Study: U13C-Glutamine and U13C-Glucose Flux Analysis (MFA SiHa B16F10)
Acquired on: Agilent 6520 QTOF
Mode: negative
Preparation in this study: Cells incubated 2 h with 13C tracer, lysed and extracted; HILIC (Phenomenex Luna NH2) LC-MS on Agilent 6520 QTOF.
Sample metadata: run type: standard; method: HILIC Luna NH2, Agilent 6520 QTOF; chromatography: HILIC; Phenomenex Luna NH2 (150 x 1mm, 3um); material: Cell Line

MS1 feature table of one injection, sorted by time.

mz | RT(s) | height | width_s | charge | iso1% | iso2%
318.980 | 1097 | 1.7e3 | 9 | - | - | -
245.007 | 1098 | 2.0e3 | 12 | - | - | -
573.026 | 1098 | 1.4e3 | 15 | - | - | -
452.951 | 1098 | 1.4e3 | 19 | - | - | -
255.235 | 1098 | 1.3e3 | 73 | - | - | -
404.238 | 1099 | 9.6e2 | 8 | - | - | -
211.079 | 1100 | 1.4e3 | 27 | - | - | -
245.010 | 1101 | 2.4e3 | 13 | - | - | -
248.976 | 1101 | 2.2e3 | 16 | - | - | -
146.030 | 1102 | 9.8e2 | 27 | - | - | -
112.014 | 1102 | 9.6e2 | 28 | - | - | -
303.013 | 1103 | 2.3e3 | 20 | - | - | -
304.172 | 1103 | 1.2e3 | 27 | - | - | -
880.032 | 1103 | 9.6e2 | 8 | - | - | -
494.956 | 1104 | 1.6e3 | 29 | - | - | -
391.214 | 1105 | 9.6e2 | 12 | - | - | -
348.495 | 1106 | 1.2e3 | 8 | - | - | -
337.039 | 1106 | 1.0e3 | 15 | - | - | -
173.129 | 1107 | 1.4e3 | 12 | - | - | -
447.275 | 1107 | 1.3e3 | 38 | - | - | -
272.962 | 1108 | 2.3e3 | 6 | - | - | -
424.098 | 1108 | 1.2e3 | 28 | - | - | -
802.034 | 1110 | 2.4e3 | 25 | 1 | 41 | 13
449.286 | 1110 | 1.4e3 | 20 | - | - | -
241.983 | 1111 | 2.0e3 | 10 | - | - | -
957.979 | 1111 | 1.4e3 | 24 | - | - | -
540.055 | 1111 | 1.4e3 | 30 | - | - | -
186.978 | 1111 | 1.2e3 | 11 | - | - | -
194.938 | 1112 | 2.0e3 | 17 | - | - | -
663.984 | 1112 | 1.9e3 | 21 | - | - | -
73.032 | 1112 | 1.4e3 | 26 | - | - | -
261.129 | 1112 | 1.2e3 | 19 | - | - | -
254.958 | 1112 | 1.1e3 | 19 | - | - | -
241.980 | 1113 | 1.9e3 | 25 | - | - | -
753.563 | 1113 | 1.8e3 | 18 | - | - | -
176.932 | 1113 | 1.1e3 | 5 | - | - | -
285.048 | 1114 | 2.0e3 | 26 | - | - | -
780.024 | 1114 | 1.6e3 | 24 | 1 | 29 | -
821.045 | 1114 | 1.2e3 | 20 | - | - | -
337.041 | 1114 | 1.0e3 | 9 | - | - | -
272.957 | 1115 | 2.0e3 | 10 | - | - | -
408.015 | 1115 | 2.0e3 | 19 | - | - | -
370.533 | 1115 | 1.7e3 | 20 | - | - | -
404.235 | 1115 | 1.2e3 | 35 | - | - | -
426.087 | 1116 | 1.4e3 | 22 | - | - | -
880.020 | 1117 | 1.2e3 | 35 | - | - | -
607.381 | 1117 | 1.2e3 | 25 | - | - | -
248.972 | 1118 | 1.8e3 | 11 | - | - | -
380.917 | 1118 | 1.3e3 | 7 | - | - | -
196.990 | 1119 | 1.9e3 | 5 | - | - | -
475.300 | 1120 | 1.3e3 | 13 | - | - | -
158.929 | 1120 | 1.0e3 | 7 | - | - | -
263.106 | 1121 | 1.1e3 | 14 | - | - | -
410.087 | 1122 | 1.0e3 | 29 | - | - | -
233.045 | 1122 | 9.6e2 | 13 | - | - | -
440.874 | 1123 | 1.3e3 | 16 | - | - | -
259.027 | 1124 | 1.0e3 | 16 | - | - | -
950.043 | 1125 | 2.3e3 | 16 | - | - | -
384.011 | 1125 | 2.0e3 | 10 | - | - | -
461.017 | 1125 | 1.7e3 | 14 | - | - | -
196.994 | 1125 | 1.7e3 | 5 | - | - | -
479.070 | 1125 | 1.2e3 | 21 | - | - | -
450.960 | 1126 | 2.1e3 | 9 | - | - | -
255.241 | 1126 | 1.1e3 | 7 | - | - | -
222.950 | 1126 | 1.0e3 | 6 | - | - | -
176.991 | 1126 | 9.6e2 | 6 | - | - | -
294.894 | 1128 | 2.2e3 | 10 | - | - | -
233.934 | 1129 | 2.3e3 | 7 | - | - | -
284.933 | 1129 | 2.0e3 | 8 | - | - | -
578.959 | 1129 | 1.6e3 | 14 | - | - | -
211.088 | 1129 | 1.6e3 | 11 | - | - | -
331.006 | 1129 | 1.3e3 | 9 | - | - | -
415.014 | 1129 | 1.1e3 | 19 | - | - | -
345.021 | 1129 | 1.1e3 | 6 | - | - | -
248.984 | 1130 | 1.7e3 | 10 | - | - | -
374.985 | 1130 | 1.5e3 | 9 | - | - | -
414.949 | 1130 | 1.5e3 | 7 | - | - | -
449.295 | 1130 | 1.0e3 | 17 | - | - | -
314.972 | 1131 | 1.5e3 | 14 | - | - | -
455.954 | 1132 | 1.2e3 | 15 | - | - | -
318.162 | 1132 | 1.2e3 | 6 | - | - | -
193.061 | 1133 | 2.2e3 | 7 | - | - | -
78.968 | 1133 | 2.2e3 | 14 | - | - | -
362.927 | 1133 | 2.0e3 | 11 | - | - | -
192.077 | 1133 | 1.9e3 | 7 | - | - | -
377.985 | 1133 | 1.7e3 | 9 | - | - | -
432.275 | 1133 | 1.3e3 | 12 | - | - | -
256.969 | 1133 | 1.3e3 | 13 | - | - | -
331.010 | 1133 | 1.2e3 | 11 | - | - | -
534.923 | 1133 | 1.2e3 | 15 | - | - | -
222.955 | 1133 | 1.1e3 | 7 | - | - | -
419.059 | 1134 | 2.0e3 | 11 | - | - | -
312.998 | 1134 | 1.8e3 | 12 | - | - | -
534.927 | 1134 | 1.3e3 | 7 | - | - | -
521.901 | 1134 | 1.1e3 | 15 | - | - | -
550.892 | 1134 | 1.1e3 | 16 | - | - | -
305.932 | 1134 | 1.1e3 | 11 | - | - | -
311.913 | 1135 | 1.6e3 | 15 | - | - | -
342.953 | 1135 | 1.4e3 | 15 | - | - | -
210.993 | 1135 | 1.4e3 | 17 | - | - | -
469.922 | 1135 | 1.2e3 | 18 | - | - | -
438.944 | 1135 | 1.2e3 | 15 | - | - | -
415.018 | 1135 | 1.1e3 | 6 | - | - | -
196.917 | 1135 | 1.1e3 | 7 | - | - | -
265.013 | 1135 | 1.1e3 | 8 | - | - | -
470.920 | 1136 | 2.4e3 | 13 | - | - | -
253.032 | 1136 | 2.1e3 | 11 | - | - | -
454.904 | 1136 | 2.1e3 | 10 | - | - | -
442.886 | 1136 | 2.1e3 | 6 | - | - | -
312.911 | 1136 | 1.9e3 | 13 | - | - | -
341.957 | 1136 | 1.8e3 | 8 | - | - | -
380.930 | 1136 | 1.5e3 | 11 | - | - | -
318.901 | 1136 | 1.2e3 | 9 | - | - | -
361.200 | 1136 | 1.1e3 | 14 | - | - | -
460.883 | 1136 | 1.0e3 | 15 | - | - | -
261.138 | 1136 | 1.0e3 | 11 | - | - | -
285.056 | 1137 | 2.0e3 | 14 | - | - | -
260.929 | 1137 | 1.8e3 | 13 | - | - | -
436.959 | 1137 | 1.5e3 | 13 | - | - | -
208.079 | 1137 | 1.4e3 | 14 | - | - | -
523.898 | 1137 | 1.4e3 | 19 | - | - | -
362.058 | 1137 | 1.2e3 | 21 | - | - | -
347.941 | 1137 | 1.2e3 | 12 | - | - | -
349.938 | 1137 | 1.2e3 | 6 | - | - | -
438.951 | 1137 | 1.1e3 | 12 | - | - | -
150.944 | 1137 | 1.0e3 | 14 | - | - | -
480.897 | 1137 | 9.7e2 | 10 | - | - | -
451.918 | 1137 | 9.7e2 | 13 | - | - | -
285.107 | 1138 | 2.3e3 | 16 | - | - | -
274.891 | 1138 | 2.1e3 | 16 | - | - | -
405.051 | 1138 | 1.7e3 | 13 | - | - | -
530.881 | 1138 | 1.6e3 | 13 | 1 | 37 | 50
356.999 | 1138 | 1.4e3 | 24 | - | - | -
374.979 | 1138 | 1.2e3 | 8 | - | - | -
398.875 | 1138 | 1.1e3 | 17 | - | - | -
524.901 | 1138 | 1.1e3 | 11 | - | - | -
504.894 | 1138 | 1.0e3 | 6 | - | - | -
214.941 | 1140 | 2.4e3 | 8 | - | - | -
196.911 | 1140 | 1.4e3 | 20 | - | - | -
547.894 | 1140 | 1.1e3 | 24 | - | - | -
269.957 | 1140 | 1.0e3 | 6 | - | - | -
705.993 | 1141 | 2.2e3 | 52 | - | - | -
442.876 | 1141 | 2.2e3 | 6 | - | - | -
806.990 | 1141 | 2.1e3 | 3 | - | - | -
496.900 | 1141 | 1.7e3 | 27 | - | - | -
285.048 | 1142 | 2.1e3 | 11 | - | - | -
193.055 | 1142 | 2.1e3 | 10 | - | - | -
186.984 | 1142 | 2.0e3 | 8 | - | - | -
999.921 | 1142 | 1.7e3 | 54 | - | - | -
117.021 | 1142 | 1.4e3 | 8 | - | - | -
439.882 | 1142 | 1.3e3 | 8 | - | - | -
411.078 | 1142 | 1.3e3 | 9 | - | - | -
222.943 | 1142 | 9.9e2 | 7 | - | - | -
150.936 | 1142 | 9.7e2 | 30 | - | - | -
274.884 | 1143 | 2.5e3 | 20 | - | - | -
312.901 | 1143 | 2.0e3 | 25 | - | - | -
295.999 | 1143 | 1.4e3 | 9 | - | - | -
433.285 | 1143 | 1.1e3 | 6 | - | - | -
419.920 | 1143 | 9.8e2 | 18 | - | - | -
406.246 | 1143 | 9.5e2 | 43 | - | - | -
248.975 | 1144 | 1.9e3 | 33 | - | - | -
356.994 | 1144 | 1.6e3 | 10 | - | - | -
452.905 | 1144 | 1.6e3 | 8 | - | - | -
456.834 | 1144 | 1.4e3 | 18 | - | - | -
520.844 | 1144 | 1.0e3 | 5 | - | - | -
412.828 | 1144 | 1.0e3 | 16 | - | - | -
147.030 | 1144 | 9.6e2 | 15 | - | - | -
382.908 | 1145 | 2.0e3 | 29 | - | - | -
473.290 | 1145 | 1.3e3 | 20 | - | - | -
441.872 | 1145 | 1.3e3 | 11 | - | - | -
157.124 | 1145 | 1.1e3 | 20 | - | - | -
129.022 | 1145 | 9.5e2 | 11 | - | - | -
330.997 | 1146 | 1.4e3 | 22 | - | - | -
284.948 | 1146 | 1.1e3 | 7 | - | - | -
235.113 | 1146 | 1.0e3 | 14 | - | - | -
174.059 | 1147 | 2.5e3 | 9 | - | - | -
395.870 | 1147 | 1.7e3 | 21 | - | - | -
233.044 | 1147 | 1.7e3 | 6 | - | - | -
260.919 | 1147 | 1.3e3 | 15 | - | - | -
983.001 | 1147 | 1.3e3 | 130 | - | - | -
463.272 | 1147 | 1.1e3 | 15 | - | - | -
382.901 | 1148 | 2.1e3 | 27 | - | - | -
116.964 | 1148 | 2.0e3 | 18 | - | - | -
318.892 | 1148 | 1.7e3 | 18 | - | - | -
475.846 | 1148 | 1.2e3 | 8 | - | - | -
362.051 | 1148 | 1.1e3 | 37 | - | - | -
449.290 | 1149 | 1.6e3 | 27 | - | - | -
402.911 | 1149 | 1.4e3 | 14 | - | - | -
185.993 | 1149 | 1.3e3 | 5 | - | - | -
186.976 | 1151 | 1.7e3 | 42 | - | - | -
233.049 | 1151 | 1.4e3 | 24 | - | - | -
318.151 | 1151 | 1.3e3 | 60 | - | - | -
347.931 | 1151 | 1.1e3 | 27 | - | - | -
217.105 | 1151 | 1.0e3 | 6 | - | - | -
956.975 | 1152 | 1.1e3 | 26 | - | - | -
167.980 | 1153 | 1.9e3 | 20 | - | - | -
188.960 | 1153 | 1.5e3 | 17 | - | - | -
404.233 | 1153 | 1.2e3 | 37 | - | - | -
489.294 | 1153 | 1.2e3 | 22 | - | - | -
200.964 | 1153 | 1.1e3 | 27 | - | - | -
174.063 | 1154 | 2.5e3 | 10 | - | - | -
157.941 | 1154 | 1.2e3 | 25 | - | - | -
261.130 | 1154 | 1.2e3 | 39 | - | - | -
335.956 | 1155 | 2.3e3 | 15 | - | - | -
402.907 | 1155 | 1.1e3 | 34 | - | - | -
324.932 | 1156 | 2.5e3 | 20 | - | - | -
361.038 | 1156 | 1.8e3 | 29 | - | - | -
401.910 | 1156 | 1.5e3 | 25 | - | - | -
286.911 | 1157 | 1.7e3 | 21 | - | - | -
168.977 | 1157 | 1.2e3 | 14 | - | - | -
235.113 | 1157 | 1.2e3 | 53 | - | - | -
436.881 | 1158 | 2.3e3 | 13 | - | - | -
361.192 | 1159 | 1.5e3 | 124 | - | - | -
594.004 | 1159 | 1.1e3 | 12 | - | - | -
255.235 | 1159 | 1.1e3 | 28 | - | - | -
270.949 | 1160 | 1.8e3 | 20 | - | - | -
478.886 | 1160 | 1.7e3 | 37 | - | - | -
177.042 | 1160 | 1.7e3 | 24 | - | - | -
146.030 | 1160 | 1.3e3 | 22 | - | - | -
330.914 | 1160 | 1.3e3 | 15 | - | - | -
358.890 | 1160 | 1.2e3 | 9 | - | - | -
430.991 | 1161 | 1.1e3 | 16 | - | - | -
504.882 | 1162 | 1.8e3 | 34 | - | - | -
289.061 | 1162 | 1.3e3 | 6 | - | - | -
176.982 | 1162 | 1.1e3 | 7 | - | - | -
416.271 | 1163 | 2.1e3 | 34 | - | - | -
395.874 | 1163 | 1.8e3 | 7 | - | - | -
418.913 | 1163 | 1.4e3 | 10 | - | - | -
853.053 | 1164 | 2.0e3 | 13 | 1 | 33 | -
525.981 | 1164 | 1.9e3 | 25 | - | - | -
621.969 | 1164 | 1.5e3 | 26 | - | - | -
427.904 | 1164 | 1.2e3 | 27 | - | - | -
535.064 | 1164 | 9.9e2 | 23 | - | - | -
463.979 | 1165 | 1.8e3 | 24 | - | - | -
463.275 | 1165 | 1.2e3 | 33 | - | - | -
529.997 | 1166 | 2.3e3 | 20 | 1 | 24 | -
196.906 | 1166 | 1.4e3 | 16 | - | - | -
660.076 | 1166 | 1.1e3 | 22 | - | - | -
254.958 | 1166 | 9.8e2 | 14 | - | - | -
345.016 | 1167 | 1.5e3 | 33 | - | - | -
291.103 | 1167 | 1.0e3 | 34 | - | - | -
211.081 | 1168 | 1.5e3 | 10 | - | - | -
429.029 | 1169 | 1.3e3 | 21 | - | - | -
659.955 | 1170 | 1.5e3 | 17 | - | - | -
334.147 | 1170 | 1.2e3 | 75 | - | - | -
461.293 | 1171 | 1.4e3 | 30 | - | - | -
134.049 | 1171 | 1.3e3 | 16 | - | - | -
486.988 | 1172 | 1.1e3 | 21 | - | - | -
263.107 | 1172 | 1.1e3 | 33 | - | - | -
449.289 | 1173 | 1.5e3 | 41 | - | - | -
418.923 | 1173 | 1.2e3 | 8 | - | - | -
489.295 | 1173 | 1.1e3 | 16 | 1 | 52 | -
685.950 | 1174 | 1.8e3 | 22 | - | - | -
563.966 | 1174 | 1.5e3 | 10 | - | - | -
272.949 | 1174 | 1.0e3 | 8 | - | - | -
448.266 | 1175 | 1.4e3 | 15 | - | - | -
583.977 | 1175 | 1.4e3 | 19 | - | - | -
397.543 | 1175 | 1.3e3 | 15 | 2 | 48 | -
324.933 | 1175 | 1.2e3 | 6 | - | - | -
467.981 | 1175 | 1.1e3 | 22 | - | - | -
211.077 | 1175 | 1.0e3 | 6 | - | - | -
331.000 | 1176 | 1.6e3 | 60 | - | - | -
459.310 | 1176 | 1.4e3 | 167 | - | - | -
289.052 | 1176 | 1.3e3 | 8 | - | - | -
192.071 | 1177 | 2.3e3 | 79 | - | - | -
339.900 | 1177 | 1.5e3 | 23 | - | - | -
233.047 | 1177 | 1.5e3 | 12 | - | - | -
422.865 | 1177 | 1.0e3 | 23 | - | - | -
195.911 | 1177 | 9.6e2 | 23 | - | - | -
116.965 | 1178 | 2.5e3 | 48 | - | - | -
177.039 | 1178 | 2.0e3 | 42 | - | - | -
297.027 | 1178 | 1.4e3 | 41 | - | - | -
362.900 | 1178 | 1.3e3 | 8 | - | - | -
252.927 | 1178 | 1.1e3 | 25 | - | - | -
276.931 | 1178 | 1.0e3 | 13 | - | - | -
286.916 | 1178 | 1.0e3 | 15 | - | - | -
416.271 | 1179 | 2.4e3 | 84 | - | - | -
195.035 | 1179 | 2.1e3 | 37 | - | - | -
596.829 | 1179 | 1.5e3 | 24 | - | - | -
259.021 | 1179 | 1.2e3 | 17 | - | - | -
562.851 | 1179 | 1.0e3 | 23 | - | - | -
460.973 | 1179 | 1.0e3 | 13 | - | - | -
684.786 | 1179 | 9.5e2 | 19 | - | - | -
196.996 | 1180 | 1.8e3 | 55 | - | - | -
371.873 | 1180 | 1.5e3 | 7 | - | - | -
155.063 | 1180 | 1.2e3 | 38 | - | - | -
624.827 | 1180 | 1.2e3 | 29 | - | - | -
317.897 | 1180 | 1.1e3 | 32 | - | - | -
304.174 | 1180 | 1.1e3 | 11 | - | - | -
306.993 | 1180 | 9.7e2 | 22 | - | - | -
640.787 | 1180 | 9.7e2 | 9 | - | - | -
275.108 | 1181 | 2.2e3 | 56 | - | - | -
458.832 | 1181 | 1.8e3 | 24 | - | - | -
434.973 | 1181 | 1.7e3 | 34 | - | - | -
447.279 | 1181 | 1.4e3 | 18 | - | - | -
538.945 | 1181 | 1.4e3 | 42 | - | - | -
134.976 | 1181 | 1.1e3 | 33 | - | - | -
655.798 | 1181 | 9.8e2 | 24 | - | - | -
519.330 | 1181 | 9.5e2 | 52 | - | - | -
415.877 | 1182 | 2.3e3 | 21 | - | - | -
475.305 | 1182 | 1.8e3 | 143 | - | - | -
229.014 | 1182 | 1.8e3 | 99 | - | - | -
214.917 | 1182 | 1.7e3 | 41 | - | - | -
416.875 | 1182 | 1.7e3 | 21 | - | - | -
433.288 | 1182 | 1.5e3 | 40 | - | - | -
358.883 | 1182 | 1.3e3 | 25 | - | - | -
300.973 | 1182 | 1.1e3 | 6 | - | - | -
208.937 | 1182 | 1.1e3 | 15 | - | - | -
761.773 | 1182 | 9.9e2 | 14 | 1 | 76 | -
319.890 | 1182 | 9.8e2 | 13 | - | - | -
499.847 | 1183 | 2.1e3 | 23 | - | - | -
260.922 | 1183 | 1.5e3 | 18 | - | - | -
354.858 | 1183 | 1.3e3 | 20 | - | - | -
254.909 | 1183 | 1.2e3 | 34 | - | - | -
594.779 | 1183 | 1.0e3 | 18 | - | - | -
202.058 | 1183 | 1.0e3 | 14 | - | - | -
638.784 | 1184 | 2.2e3 | 21 | 1 | 46 | -
413.871 | 1184 | 2.1e3 | 18 | - | - | -
544.849 | 1184 | 1.9e3 | 23 | - | - | -
552.822 | 1184 | 1.5e3 | 23 | - | - | -
430.838 | 1185 | 2.2e3 | 28 | - | - | -
432.266 | 1185 | 2.1e3 | 96 | - | - | -
372.867 | 1185 | 1.5e3 | 39 | - | - | -
560.814 | 1185 | 1.4e3 | 17 | - | - | -
637.784 | 1185 | 1.0e3 | 22 | - | - | -
259.924 | 1186 | 2.0e3 | 69 | - | - | -
477.840 | 1186 | 1.2e3 | 20 | - | - | -
311.903 | 1187 | 1.9e3 | 27 | - | - | -
138.938 | 1187 | 1.5e3 | 39 | - | - | -
461.290 | 1187 | 1.5e3 | 42 | - | - | -
448.269 | 1187 | 1.1e3 | 27 | - | - | -
277.122 | 1187 | 1.1e3 | 51 | - | - | -
490.806 | 1187 | 1.0e3 | 23 | - | - | -
345.014 | 1188 | 1.4e3 | 27 | - | - | -
255.235 | 1188 | 1.1e3 | 25 | - | - | -
701.803 | 1188 | 1.1e3 | 28 | - | - | -
176.937 | 1189 | 1.5e3 | 10 | - | - | -
957.970 | 1189 | 1.5e3 | 111 | - | - | -
454.040 | 1189 | 1.2e3 | 11 | - | - | -
176.982 | 1189 | 1.2e3 | 27 | - | - | -
198.957 | 1189 | 1.2e3 | 55 | - | - | -
543.858 | 1189 | 1.1e3 | 42 | - | - | -
542.009 | 1189 | 1.1e3 | 7 | - | - | -
259.022 | 1190 | 1.5e3 | 6 | - | - | -
454.544 | 1190 | 1.3e3 | 17 | - | - | -
491.298 | 1190 | 9.6e2 | 57 | - | - | -
196.909 | 1191 | 1.6e3 | 24 | - | - | -
559.514 | 1191 | 1.6e3 | 31 | - | - | -
211.080 | 1191 | 1.4e3 | 30 | - | - | -
261.130 | 1191 | 1.3e3 | 17 | - | - | -
406.554 | 1191 | 1.3e3 | 16 | - | - | -
494.294 | 1191 | 9.8e2 | 6 | - | - | -
344.038 | 1192 | 1.5e3 | 10 | - | - | -
814.119 | 1192 | 1.4e3 | 31 | - | - | -
502.030 | 1192 | 1.3e3 | 11 | - | - | -
377.190 | 1192 | 9.6e2 | 14 | - | - | -
186.975 | 1193 | 1.9e3 | 13 | - | - | -
492.535 | 1193 | 1.3e3 | 6 | - | - | -
846.077 | 1193 | 1.2e3 | 30 | - | - | -
98.954 | 1193 | 1.0e3 | 10 | - | - | -
381.092 | 1194 | 2.2e3 | 7 | - | - | -
168.987 | 1194 | 1.5e3 | 10 | - | - | -
890.066 | 1194 | 1.2e3 | 9 | - | - | -
853.087 | 1194 | 1.0e3 | 14 | - | - | -
373.554 | 1194 | 1.0e3 | 11 | - | - | -
409.019 | 1194 | 9.8e2 | 10 | - | - | -
503.513 | 1195 | 2.1e3 | 26 | - | - | -
542.505 | 1195 | 1.2e3 | 27 | - | - | -
254.699 | 1195 | 1.1e3 | 7 | - | - | -
930.048 | 1195 | 1.0e3 | 25 | - | - | -
259.025 | 1196 | 1.9e3 | 7 | - | - | -
482.037 | 1196 | 1.6e3 | 31 | 2 | 61 | -
520.935 | 1196 | 1.4e3 | 11 | - | - | -
562.881 | 1196 | 1.2e3 | 16 | - | - | -
336.531 | 1196 | 1.2e3 | 21 | - | - | -
750.135 | 1196 | 1.2e3 | 23 | - | - | -
254.697 | 1196 | 1.1e3 | 8 | - | - | -
460.945 | 1196 | 9.9e2 | 15 | - | - | -
494.032 | 1196 | 9.6e2 | 14 | - | - | -
381.085 | 1197 | 2.5e3 | 6 | - | - | -
502.930 | 1197 | 1.7e3 | 10 | - | - | -
176.932 | 1197 | 1.4e3 | 39 | - | - | -
890.074 | 1197 | 1.2e3 | 9 | - | - | -
404.738 | 1197 | 1.1e3 | 17 | - | - | -
442.962 | 1197 | 1.1e3 | 9 | - | - | -
330.996 | 1197 | 1.0e3 | 8 | - | - | -
416.048 | 1197 | 1.0e3 | 20 | - | - | -
407.052 | 1198 | 2.1e3 | 19 | - | - | -
422.536 | 1198 | 1.7e3 | 27 | - | - | -
168.991 | 1198 | 1.4e3 | 15 | - | - | -
446.537 | 1198 | 1.3e3 | 11 | - | - | -
484.909 | 1198 | 1.2e3 | 12 | - | - | -
282.968 | 1198 | 1.0e3 | 8 | - | - | -
333.014 | 1198 | 9.6e2 | 6 | - | - | -
211.001 | 1199 | 2.6e3 | 36 | - | - | -
494.533 | 1199 | 2.5e3 | 25 | - | - | -
485.527 | 1199 | 2.5e3 | 23 | - | - | -
158.929 | 1199 | 2.3e3 | 35 | - | - | -
96.972 | 1199 | 2.3e3 | 24 | - | - | -
435.044 | 1199 | 1.8e3 | 8 | - | - | -
